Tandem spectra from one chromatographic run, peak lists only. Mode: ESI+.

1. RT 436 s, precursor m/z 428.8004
strong (>30%): 177.1091 133.0807 89.0552 289.1573 105.0296 149.0530 178.1106 151.1092 188.1024 331.1718 144.0702 179.1167 395.2881 419.1731 201.1228 410.3614 109.0986 239.1206 372.2400 239.1970 283.1757 233.1559 85.0949 401.1349 331.2953 320.1929 348.2914 277.0973 393.2806
medium (5-30%): 337.2084 239.1706 288.0817

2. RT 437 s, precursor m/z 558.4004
strong (>30%): 133.0815 163.0723 177.1088 149.0567
medium (5-30%): 365.1555 193.0815 283.1750 221.1358 543.4714 539.4137 333.1826 239.1559 105.0303 89.0544 556.4299 315.2922 307.1089 327.1968 371.2195 125.0915 188.1074 369.2252 178.1099 333.2808 415.2551 363.1844 433.3901 149.0937 97.0966 261.1040 144.0730 405.3715 287.1985 525.4586 463.3717 397.2196

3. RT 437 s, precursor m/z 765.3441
strong (>30%): 365.1346 423.1969
medium (5-30%): 366.1368 424.2026

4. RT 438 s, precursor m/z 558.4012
strong (>30%): 163.0714 149.0570 133.0830 365.1566 177.1090
medium (5-30%): 221.1402 193.0831 175.0947 105.0315 166.0870 371.2396 315.2920 539.4124 179.1307 149.0815 440.3328 398.2188 310.1947 89.0509 451.2174 183.2078 284.1151 283.1874 319.2176 415.2292 337.1040 303.1722 178.1129 83.0829
weak (<5%): 369.2238 111.1149 85.0958 189.1141 307.1160 373.3030 127.1444

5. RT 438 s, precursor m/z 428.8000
strong (>30%): 133.0818 203.1024 177.1064 105.0241 289.1658 167.0817
medium (5-30%): 371.0757 89.0563 309.1891 155.0924 411.3477 337.1999 93.0671 251.1817 421.2381 220.9513 265.1100 333.1925 275.2856 119.0833 107.0415 255.2168 323.0733 334.1934 105.0637 307.1755 117.0876 119.0958

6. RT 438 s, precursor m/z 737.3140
strong (>30%): 423.1978 337.1026
medium (5-30%): 338.1045 424.1998
weak (<5%): 425.2029 341.2617 393.1636

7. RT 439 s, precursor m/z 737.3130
strong (>30%): 337.1029 423.1957
medium (5-30%): 424.2015 338.1063 261.1049 381.1259
weak (<5%): 337.1990 425.2077 367.1304

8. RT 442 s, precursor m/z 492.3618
strong (>30%): 133.0818 177.1095
medium (5-30%): 89.0545 149.0589 283.1705 221.1344 168.1027 419.2232 371.2265 239.1424 175.0920 199.1175 333.1793 309.2177 459.2796 136.0769 195.0960 283.1250 265.1615 482.2571 233.1716 357.2338 241.2211 463.2432 455.2658

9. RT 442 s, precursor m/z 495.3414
strong (>30%): 133.0841 241.2141 177.1089 333.1898 221.1358
medium (5-30%): 283.1706 239.1445 493.2978 89.0547 481.2709 334.1862 183.2036 337.1049 479.3644 413.2845 117.0877 377.2208 375.2001 90.0850 144.0732 290.1657 399.2712 195.1224 155.0941 458.3427

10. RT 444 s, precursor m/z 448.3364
strong (>30%): 133.0815 177.1071
medium (5-30%): 89.0523 175.0898 124.0770 155.0934 353.1996 445.3353 157.0793 221.1350 289.1600 399.2699 340.7098 410.1240 375.1927 371.2510 85.0963 207.1743 316.2015 99.1111 309.1823 251.1453 240.1451 401.2501 83.0882 371.2966 437.2487

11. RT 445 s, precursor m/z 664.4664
strong (>30%): 664.4664
medium (5-30%): 365.1340 366.1349 184.0704
weak (<5%): 319.2191 239.1433 337.1033 379.1547

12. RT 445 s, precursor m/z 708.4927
strong (>30%): 708.4921 365.1341
medium (5-30%): 366.1363
weak (<5%): 337.0999 393.1611 147.0746 133.0779 393.2249

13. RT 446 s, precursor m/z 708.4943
strong (>30%): 708.4927 365.1333
medium (5-30%): 366.1397
weak (<5%): 227.1215 367.1434

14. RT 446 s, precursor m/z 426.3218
strong (>30%): 424.1805 133.0850
medium (5-30%): 177.1066 302.1391 423.1836 324.3242 353.1938 221.1309 89.0556 239.1418 178.1129 371.2146 420.2254 124.0764 381.2518 122.0581 215.0083 200.0397 85.0945 259.1046 415.2437 137.1253 191.1445 195.1187 324.1424 97.0598 174.0982 229.1446 409.0481 198.1459 303.1911 409.1848 394.2806

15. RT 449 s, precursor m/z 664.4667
strong (>30%): 664.4667 154.0829
medium (5-30%): 482.3837 142.0830 365.1330 452.3703 483.3851 172.0935 155.0838 464.3712
weak (<5%): 366.1364 136.0753 124.0721 447.3774 453.3819 338.1035 143.0885 465.3783 466.3883 328.3159 201.1628 484.3896 173.0994 338.3023 337.1002 351.1828 156.0858 142.1083 363.2500 454.3747 298.9625 351.1141

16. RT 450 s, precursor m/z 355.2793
strong (>30%): 355.2770
medium (5-30%): 353.2606 319.2083 145.1002 115.9789 111.1192 83.0437 118.0434 149.1309 225.0936 291.1866 205.0788 227.0538 334.2435 353.2005 95.0810 227.0753 275.1523 105.0646 115.0200 134.9771 243.2143 258.1766
weak (<5%): 159.0641 177.0546 317.2401 337.2157 335.2177 338.2194 118.9602 245.0967 237.0215 193.1893 269.1547 172.1151 237.1322

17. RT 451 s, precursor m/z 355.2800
strong (>30%): 355.2793
medium (5-30%): 193.0787 225.0943 91.0516 319.2075 337.2204
weak (<5%): 137.0561 154.0800 217.0883 320.2193 117.0692 159.0421 177.0407 273.3192 257.0679 277.0975 151.1082 338.2223 123.1160 335.1855 148.0831 281.1910 105.0270 353.1982 303.2067 318.2356 297.2400 119.0809 163.0655 217.1254 171.0439 105.0639 202.0759 233.1059 349.1042 219.0882

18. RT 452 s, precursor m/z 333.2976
strong (>30%): 149.0561 105.0292
medium (5-30%): 150.0611 240.2689 91.0498
weak (<5%): 241.2665

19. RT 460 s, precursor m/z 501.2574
strong (>30%): 501.2559
medium (5-30%): 215.0419 445.1927 371.1206 401.2006 343.1230 327.1314 233.0540 446.2030 399.1947 427.1835 345.1396
weak (<5%): 319.1342 216.0454 289.0759 372.1257 158.9806 389.1260 316.0619 257.0648 271.0651 328.1319 443.3310 400.1871 428.1826 171.1132 287.0588 261.1201 214.1664 297.0359 321.1407 387.0218 421.1673 454.3111 154.0794 215.1151

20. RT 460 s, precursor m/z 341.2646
strong (>30%): 105.0298
medium (5-30%): 341.2643 163.0722 251.0770 219.1210 151.1362 105.0629 139.1030 106.0321 207.0441 189.0401 179.1373 229.0739 233.0644 249.0658 200.1392 335.1965 187.0269 277.0069 148.0210 189.1618 241.1930 164.0770 208.0500 131.0351
weak (<5%): 238.1020

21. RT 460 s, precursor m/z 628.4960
strong (>30%): 337.1021 338.1074
medium (5-30%): 133.0812 177.1084 312.2572 103.0359 311.2534 365.1350 411.3580 149.0536
weak (<5%): 611.4554 412.3745 628.5030 339.1200 329.3113 161.0149 393.3596 301.1700 113.1266 163.0438

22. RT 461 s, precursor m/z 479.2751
strong (>30%): 219.0023 133.0823
medium (5-30%): 89.0548 136.9960 191.0066 283.1723 200.9922 155.0095 465.3821 239.1453 177.1094 147.0153 237.0129
weak (<5%): 109.0016 172.9954 477.3193 220.0049 349.1394 195.1203 117.0910 163.0120 293.0794 141.1632

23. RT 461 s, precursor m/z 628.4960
strong (>30%): 337.1037 338.1078 311.2534
medium (5-30%): 177.1105 133.0820 312.2558 339.1026 285.2526 411.3607 89.0551 121.0587 318.1995
weak (<5%): 611.4623 412.3602 328.2017 160.1185 103.0173 437.3470 117.0879 211.1306 429.2299 484.2510 359.2610 446.1689 325.1936 95.0819 183.2162 139.0744 371.2211 229.2041 283.2625 161.1291 291.1949 225.0545 255.2338 609.2897

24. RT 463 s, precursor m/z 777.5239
strong (>30%): 355.2786 445.2311
medium (5-30%): 356.2835 446.2324 447.2407
weak (<5%): 389.1676 357.2878

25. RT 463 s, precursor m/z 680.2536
strong (>30%): 365.1335 445.2289 677.4778 337.1028
medium (5-30%): 678.4763 366.1356 389.1693 446.2302 184.0775 133.0826 325.1934
weak (<5%): 315.0933 635.4082 338.1064 447.2564 365.2687 382.7060 387.2586 261.2020 141.0902 261.1230 257.3040 259.0296 444.1930 259.1084 409.1875 385.2063 366.2077 227.1211 165.0506 172.1810

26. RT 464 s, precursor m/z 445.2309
strong (>30%): 443.3324 445.2299
medium (5-30%): 389.1673 179.0648 315.0944 259.0317 333.1045 343.1629 287.0987
weak (<5%): 371.1559 177.0250 231.0377

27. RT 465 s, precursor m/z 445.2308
strong (>30%): 443.3326
medium (5-30%): 445.2307 315.0944 389.1675 259.0320 179.0641 333.1056 343.1621 287.1000
weak (<5%): 231.0366 277.0443

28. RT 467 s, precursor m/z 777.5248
strong (>30%): 445.2307 355.2800
medium (5-30%): 446.2345 356.2832
weak (<5%): 447.2372

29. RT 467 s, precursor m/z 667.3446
strong (>30%): 365.1347 325.1960 355.2797
medium (5-30%): 366.1365 664.4660 326.2026 665.4700 663.4659
weak (<5%): 327.1970 356.2799 367.1387

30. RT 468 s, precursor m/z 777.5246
strong (>30%): 445.2311 355.2805
medium (5-30%): 446.2358 356.2830 447.2379
weak (<5%): 389.1663 461.2238 357.2870

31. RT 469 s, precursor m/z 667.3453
strong (>30%): 365.1355 325.1966 355.2784 664.4653
medium (5-30%): 366.1385 663.4649 356.2850 665.4734 326.2002 337.0996

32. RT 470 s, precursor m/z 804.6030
strong (>30%): 133.0836 177.1075 507.3109 489.2528
medium (5-30%): 591.3526 445.2288 493.2409 221.1393 804.5964 365.1304 503.2363 787.5732 89.0549 285.2766 131.0618 371.2243 337.0943 223.1517 486.3268 381.1926 135.0976 463.2234 505.2108 449.3326 314.2730 161.1207 178.1114 113.1280 415.2567 269.1254 222.1403 439.3061 787.8214 297.1684 356.2889 307.0575

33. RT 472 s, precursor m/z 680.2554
strong (>30%): 365.1338 337.1017
medium (5-30%): 366.1360 338.1050 677.4758
weak (<5%): 678.4777 445.2297

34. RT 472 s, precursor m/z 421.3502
strong (>30%): 180.9856 152.9918 162.9758
medium (5-30%): 134.9801 198.9999 133.0806
weak (<5%): 106.9841 171.0015 98.9804 155.0066 371.2971

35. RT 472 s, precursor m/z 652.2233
strong (>30%): 337.1031
medium (5-30%): 338.1061 365.1338
weak (<5%): 339.1067

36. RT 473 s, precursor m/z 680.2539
strong (>30%): 365.1336 337.1020
medium (5-30%): 366.1383 338.1057
weak (<5%): 677.4739 678.4747

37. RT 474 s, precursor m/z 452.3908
strong (>30%): 149.0601 91.0504 239.1429 105.0315 88.0387 249.2262 85.0234 131.0648 167.0526 119.0803 111.1129 235.1982 211.0730 336.7169 240.1540 213.1548 151.0997 311.2458 248.0844 373.2916 426.2282 381.2774 350.1926
medium (5-30%): 234.2238 427.2874 277.1008 397.2943 433.9066 195.1183 436.3718 97.0968 239.1746 356.2278 133.0746 271.1994 450.2497

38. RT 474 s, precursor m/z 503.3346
strong (>30%): 501.3725
medium (5-30%): 503.3287 485.3305
weak (<5%): 213.0718 236.1029 349.2201 215.0212

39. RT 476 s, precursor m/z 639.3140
strong (>30%): 325.1962 337.1022 338.1084
medium (5-30%): 326.1978 325.2788 355.2726 173.1284 295.1483 164.9198 233.0747 339.1024 239.1482
weak (<5%): 327.2028 637.3588 337.1975 591.3696 107.0825 147.1115 201.1037 637.4038 295.2248 366.1374 227.1735 297.2374 455.3425 427.3650 267.1913 85.0945 493.2861 635.3378 297.1328 603.4142 343.2150

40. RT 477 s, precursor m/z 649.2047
strong (>30%): 337.1023
medium (5-30%): 649.2039 338.1068 149.0571

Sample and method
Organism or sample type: Homo sapiens
Mass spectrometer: maXis
Study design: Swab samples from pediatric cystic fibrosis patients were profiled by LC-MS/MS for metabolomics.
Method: maXis LC-MS/MS
Clinical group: pediatric cystic fibrosis
Study: Pediatric CF samples
